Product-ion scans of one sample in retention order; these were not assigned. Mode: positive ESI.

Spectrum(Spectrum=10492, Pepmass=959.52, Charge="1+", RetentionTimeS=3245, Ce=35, mass_to_charge=[525.76,652.60,671.62,679.80,695.38,764.23,778.95,864.07,864.71,925.83,931.91], I=[306,305,377,188,188,82,362,999,487,328,388])

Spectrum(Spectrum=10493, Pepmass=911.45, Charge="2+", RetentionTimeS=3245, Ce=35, mass_to_charge=[546.49,695.22,731.40,757.13,791.53,798.17,800.27,828.96,849.37,860.40,869.16,878.02,889.58,891.95,893.62,896.17,935.67,962.44,969.65,1091.50,1148.57,1298.60,1316.69,1437.13,1712.83,1803.91,1810.10,1816.89], I=[205,316,473,109,118,107,156,273,585,564,146,128,119,244,127,104,182,422,477,999,293,137,700,117,163,125,107,158])

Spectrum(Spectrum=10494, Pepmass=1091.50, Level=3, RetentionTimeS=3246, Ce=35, mass_to_charge=[406.16,450.81,551.45,569.33,601.84,780.67,785.63,801.49,803.45,843.41,861.45,900.52,918.74,942.88,960.28,974.66,1045.76,1055.69,1073.52], I=[75,163,406,579,72,61,217,204,333,28,267,999,794,214,323,146,152,151,830])

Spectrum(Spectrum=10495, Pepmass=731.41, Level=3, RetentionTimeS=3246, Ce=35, mass_to_charge=[284.20,327.34,419.10,491.36,506.21,577.44,695.47,713.05], I=[123,105,155,261,999,169,122,96])

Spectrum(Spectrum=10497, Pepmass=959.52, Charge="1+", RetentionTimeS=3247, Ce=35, mass_to_charge=[415.24,493.60,552.61,566.81,580.08,581.69,633.67,688.38,712.65,715.71,727.33,742.53,767.09,802.77,813.69,820.25,884.91,921.43,924.43,938.11,941.01,944.65], I=[95,97,97,88,63,151,95,26,29,46,70,164,84,117,179,79,64,204,113,227,33,999])

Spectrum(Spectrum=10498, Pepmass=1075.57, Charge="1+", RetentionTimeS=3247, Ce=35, mass_to_charge=[420.58,973.19,1040.23], I=[307,602,999])

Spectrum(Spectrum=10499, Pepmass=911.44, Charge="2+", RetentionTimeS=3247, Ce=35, mass_to_charge=[407.18,467.40,506.26,522.72,604.83,674.40,676.46,731.37,772.34,791.71,800.47,849.49,860.47,876.35,893.82,925.39,961.75,973.78,1027.63,1029.78,1091.01,1091.62,1148.68,1316.66,1696.04,1742.23,1776.21,1804.56], I=[65,54,84,92,98,76,83,999,75,63,205,237,128,57,91,117,76,214,73,66,255,919,78,341,120,56,87,79])

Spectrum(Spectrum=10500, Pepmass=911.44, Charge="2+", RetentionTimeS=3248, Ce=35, mass_to_charge=[506.47,731.30,750.37,786.50,787.77,800.34,801.55,830.58,831.93,848.65,849.50,850.34,860.34,944.60,962.44,973.54,1091.31,1092.46,1148.78,1149.60,1193.64,1229.80,1283.48,1316.53,1790.35,1802.24,1819.83,1823.16], I=[301,999,177,102,166,353,247,202,170,195,680,156,593,112,456,535,739,130,115,139,114,123,178,373,279,106,170,206])

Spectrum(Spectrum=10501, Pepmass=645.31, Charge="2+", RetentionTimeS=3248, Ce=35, mass_to_charge=[526.03,533.09,568.44,627.13,635.54,908.77,913.89,936.44], I=[467,208,521,944,333,999,147,580])

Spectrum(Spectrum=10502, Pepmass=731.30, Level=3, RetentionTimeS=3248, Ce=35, mass_to_charge=[284.36,418.90,481.46,488.30,498.25,506.45,548.14,566.26,695.65,713.58], I=[63,40,36,27,47,999,41,257,82,247])

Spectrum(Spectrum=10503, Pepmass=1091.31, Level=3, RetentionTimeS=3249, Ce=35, mass_to_charge=[400.97,569.66,716.65,762.13,803.71,900.55,918.87,942.43,1055.11,1073.58], I=[999,321,767,413,228,270,167,425,314,861])

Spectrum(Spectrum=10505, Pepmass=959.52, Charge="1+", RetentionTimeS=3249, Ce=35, mass_to_charge=[340.44,615.25,796.33], I=[449,999,688])

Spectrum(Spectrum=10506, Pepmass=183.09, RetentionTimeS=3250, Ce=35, mass_to_charge=[128.96,146.82,164.93], I=[97,472,999])

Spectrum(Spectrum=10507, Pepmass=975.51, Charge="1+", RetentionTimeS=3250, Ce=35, mass_to_charge=[337.35,422.52,440.32,507.53,523.17,560.65,634.32,814.43,817.73,831.83,837.23,899.98,916.71,938.20,943.25,945.72,950.78], I=[315,373,323,286,114,147,268,170,331,193,999,717,255,905,744,151,512])

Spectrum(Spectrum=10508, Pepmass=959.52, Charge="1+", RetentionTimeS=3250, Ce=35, mass_to_charge=[634.28,865.66,905.93,943.78,945.32], I=[217,112,236,999,871])

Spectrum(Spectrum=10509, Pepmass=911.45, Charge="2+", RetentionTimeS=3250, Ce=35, mass_to_charge=[506.46,633.40,674.54,675.27,731.50,750.45,797.49,800.25,800.94,825.18,849.47,860.54,962.41,963.50,973.57,974.73,1012.90,1072.49,1091.49,1092.48,1171.73,1316.52,1317.74,1599.97,1765.27,1781.18,1782.80,1787.98], I=[191,79,75,76,836,132,58,181,225,59,294,467,345,105,414,59,56,55,999,199,95,505,187,71,214,54,142,159])

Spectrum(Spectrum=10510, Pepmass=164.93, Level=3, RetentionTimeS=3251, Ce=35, mass_to_charge=[129.00,147.00], I=[270,999])

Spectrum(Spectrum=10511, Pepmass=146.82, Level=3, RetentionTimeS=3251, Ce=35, mass_to_charge=[69.03,83.18,105.29,129.08], I=[360,999,601,322])

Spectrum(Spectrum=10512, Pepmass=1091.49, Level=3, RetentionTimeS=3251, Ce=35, mass_to_charge=[363.81,569.49,698.16,716.63,754.06,803.50,900.53,918.53,943.79,1073.32], I=[43,309,30,315,59,282,116,999,63,936])

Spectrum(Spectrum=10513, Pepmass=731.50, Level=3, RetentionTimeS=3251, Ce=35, mass_to_charge=[406.40,506.46,509.40,546.49,549.00,566.93,574.62,577.19,695.44], I=[374,618,999,252,923,245,293,553,609])

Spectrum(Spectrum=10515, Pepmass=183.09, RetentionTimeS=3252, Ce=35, mass_to_charge=[128.96,146.87,165.01], I=[113,499,999])

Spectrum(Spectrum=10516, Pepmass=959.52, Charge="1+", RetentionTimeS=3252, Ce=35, mass_to_charge=[494.07,633.26,813.15,951.13], I=[938,360,901,999])

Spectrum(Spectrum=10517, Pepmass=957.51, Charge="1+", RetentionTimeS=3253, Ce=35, mass_to_charge=[334.58,517.35,521.66,624.66,651.28,675.31,744.93,787.46,789.56,798.35,835.27,836.23,855.23,863.64,869.02,876.63,890.80,892.21,899.71,917.87,919.88,935.17,938.13,939.07], I=[57,201,382,179,132,107,447,563,138,732,212,63,74,150,397,87,352,39,999,173,689,317,216,211])

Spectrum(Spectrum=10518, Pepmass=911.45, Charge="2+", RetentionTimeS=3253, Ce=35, mass_to_charge=[284.34,395.36,506.30,604.06,731.37,750.51,781.39,849.54,860.82,934.74,955.76,962.63,964.09,973.73,1072.56,1091.40,1148.57,1286.20,1316.47,1739.21,1758.66,1779.18,1782.72,1787.30,1792.13,1793.34,1806.37,1807.70], I=[184,160,300,144,525,467,260,999,106,95,183,285,211,109,217,882,114,125,867,108,129,101,152,90,168,139,386,204])

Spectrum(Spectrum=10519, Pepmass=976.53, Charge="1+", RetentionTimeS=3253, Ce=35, mass_to_charge=[413.20,424.37,530.16,585.49,616.29,665.65,672.06,687.59,690.21,716.24,720.65,726.14,766.87,793.17,819.41,826.13,839.96,855.47,864.14,898.61,910.73,926.57,932.50,950.93,954.90,959.11,961.23,963.34], I=[91,131,152,434,221,372,80,180,777,115,298,281,383,178,143,490,673,147,156,180,483,666,345,999,466,170,597,305])

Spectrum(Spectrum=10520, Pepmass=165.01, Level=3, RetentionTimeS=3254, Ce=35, mass_to_charge=[128.90,146.93], I=[228,999])

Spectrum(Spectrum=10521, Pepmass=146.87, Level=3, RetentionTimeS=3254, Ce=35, mass_to_charge=[68.83,102.99,110.94,128.91], I=[518,180,928,999])

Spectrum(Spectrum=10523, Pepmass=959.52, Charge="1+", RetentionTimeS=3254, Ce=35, mass_to_charge=[360.34,379.19,466.82,612.78,634.30,779.28,813.35,814.17,899.11,929.72,933.67], I=[146,208,23,217,44,155,145,111,38,999,393])

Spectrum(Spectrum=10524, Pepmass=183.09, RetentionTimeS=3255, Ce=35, mass_to_charge=[128.94,146.93,164.91], I=[104,519,999])

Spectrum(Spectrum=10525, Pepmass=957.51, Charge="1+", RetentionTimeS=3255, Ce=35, mass_to_charge=[365.17,408.24,475.42,509.74,597.76,650.51,699.33,708.87,732.97,735.02,743.91,753.69,760.33,795.62,850.92,868.80,884.57,889.89,890.79,897.77,898.58,913.63,922.41,923.26,935.59,937.18,939.16,940.34], I=[122,109,90,201,167,108,91,234,139,284,718,563,113,262,427,457,90,999,362,288,334,607,163,244,143,82,380,419])

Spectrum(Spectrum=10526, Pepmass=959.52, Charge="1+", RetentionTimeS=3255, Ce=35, mass_to_charge=[339.96,422.93,571.51,758.71,799.38,906.77,915.42,937.13,942.76], I=[422,236,115,246,447,202,999,199,399])

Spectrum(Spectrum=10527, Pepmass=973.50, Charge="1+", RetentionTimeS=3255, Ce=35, mass_to_charge=[529.51,592.21,899.38,953.51], I=[136,170,135,999])

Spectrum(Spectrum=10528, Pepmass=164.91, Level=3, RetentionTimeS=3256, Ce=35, mass_to_charge=[69.04,109.07,128.88,137.12,140.58,146.80], I=[38,60,147,80,26,999])

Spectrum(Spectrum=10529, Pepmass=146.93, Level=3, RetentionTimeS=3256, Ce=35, mass_to_charge=[68.89,110.99,128.60], I=[999,34,173])

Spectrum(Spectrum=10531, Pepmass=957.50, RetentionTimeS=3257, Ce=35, mass_to_charge=[613.17,616.71,631.37,633.06,745.78,811.32,842.96,851.73,868.46,892.77,897.16,911.64,920.78,923.56,942.24], I=[248,215,75,999,272,209,959,35,479,194,461,354,298,219,207])

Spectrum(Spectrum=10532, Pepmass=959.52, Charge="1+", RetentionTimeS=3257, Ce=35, mass_to_charge=[274.01,344.22,560.53,603.86,617.25,873.34], I=[120,94,85,382,702,999])

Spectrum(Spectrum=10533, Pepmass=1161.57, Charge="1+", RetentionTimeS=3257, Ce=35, mass_to_charge=[313.21,553.47,766.52,803.50,836.55,912.16,941.65,1053.85,1098.07,1143.52], I=[455,490,804,646,991,999,674,142,764,545])

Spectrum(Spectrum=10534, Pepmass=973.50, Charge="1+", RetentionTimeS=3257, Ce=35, mass_to_charge=[370.92,471.52,665.51,674.60,685.81,731.49,741.40,826.93,867.78,955.59], I=[752,845,351,999,188,168,627,216,963,668])

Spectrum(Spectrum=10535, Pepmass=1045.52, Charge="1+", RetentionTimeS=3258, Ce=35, mass_to_charge=[368.90,778.06,852.91,1023.16,1032.26], I=[84,999,149,429,398])

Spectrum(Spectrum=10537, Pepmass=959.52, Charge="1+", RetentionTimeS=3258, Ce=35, mass_to_charge=[458.36,623.36,723.68,815.55,829.15,837.62,916.21,925.64], I=[85,152,342,85,394,594,743,999])

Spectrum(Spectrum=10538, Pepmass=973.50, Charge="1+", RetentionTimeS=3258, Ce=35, mass_to_charge=[506.46,536.63,665.29,745.17,757.09,878.99,952.28], I=[132,75,212,149,71,773,999])

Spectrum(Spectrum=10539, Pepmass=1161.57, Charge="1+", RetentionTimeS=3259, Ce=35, mass_to_charge=[360.13,464.96,926.57,936.56,970.98,996.15,1001.59,1058.98,1074.38,1088.46,1110.86], I=[116,58,157,92,157,128,435,435,194,999,212])

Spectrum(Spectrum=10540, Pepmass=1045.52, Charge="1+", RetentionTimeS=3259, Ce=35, mass_to_charge=[495.95,872.32,883.57,916.75,981.25,1017.38,1027.30], I=[117,549,999,598,217,202,504])

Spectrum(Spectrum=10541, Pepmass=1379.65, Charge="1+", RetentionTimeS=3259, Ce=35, mass_to_charge=[824.51,947.63,1131.38], I=[565,999,457])

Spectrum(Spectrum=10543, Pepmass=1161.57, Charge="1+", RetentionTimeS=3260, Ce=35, mass_to_charge=[940.10,952.64,1020.58,1082.75,1109.86,1144.46], I=[828,999,847,988,187,83])

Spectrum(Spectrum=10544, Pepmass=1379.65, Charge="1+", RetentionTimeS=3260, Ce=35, mass_to_charge=[1113.39], I=[999])

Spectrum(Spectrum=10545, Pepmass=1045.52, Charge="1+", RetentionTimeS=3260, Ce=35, mass_to_charge=[282.08,397.06,419.53,641.60,697.27,864.78,877.99,940.99,974.22,978.65,986.33,1015.78,1021.46,1033.95], I=[321,132,84,317,85,368,92,84,139,156,574,999,256,992])

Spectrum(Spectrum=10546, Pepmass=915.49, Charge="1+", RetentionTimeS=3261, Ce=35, mass_to_charge=[431.59,465.73,549.55,778.02,802.43,811.54,816.59,869.18,897.55], I=[321,317,160,999,145,425,277,241,273])

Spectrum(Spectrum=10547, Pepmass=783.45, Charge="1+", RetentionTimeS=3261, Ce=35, mass_to_charge=[439.46,505.07,581.16,585.34,601.87,610.83,614.27,615.66,626.06,630.52,636.50,684.89,753.60,761.77], I=[305,294,324,246,509,372,202,380,999,141,501,94,724,616])

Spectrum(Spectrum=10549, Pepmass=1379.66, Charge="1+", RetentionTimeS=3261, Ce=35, mass_to_charge=[519.82,805.72,898.94], I=[999,519,999])

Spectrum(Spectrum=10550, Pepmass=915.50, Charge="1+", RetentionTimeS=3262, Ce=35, mass_to_charge=[337.46,339.25,446.21,455.94,547.72,688.08,745.36,750.78,789.95,799.59,840.96,864.72,870.91], I=[999,692,117,127,108,480,175,514,375,191,650,184,220])

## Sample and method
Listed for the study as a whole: food metagenome, blank sample
Acquired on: LTQ-FT (Thermo Fisher Scientific)
Sample: organism: food metagenome; food: Pork hum
Title: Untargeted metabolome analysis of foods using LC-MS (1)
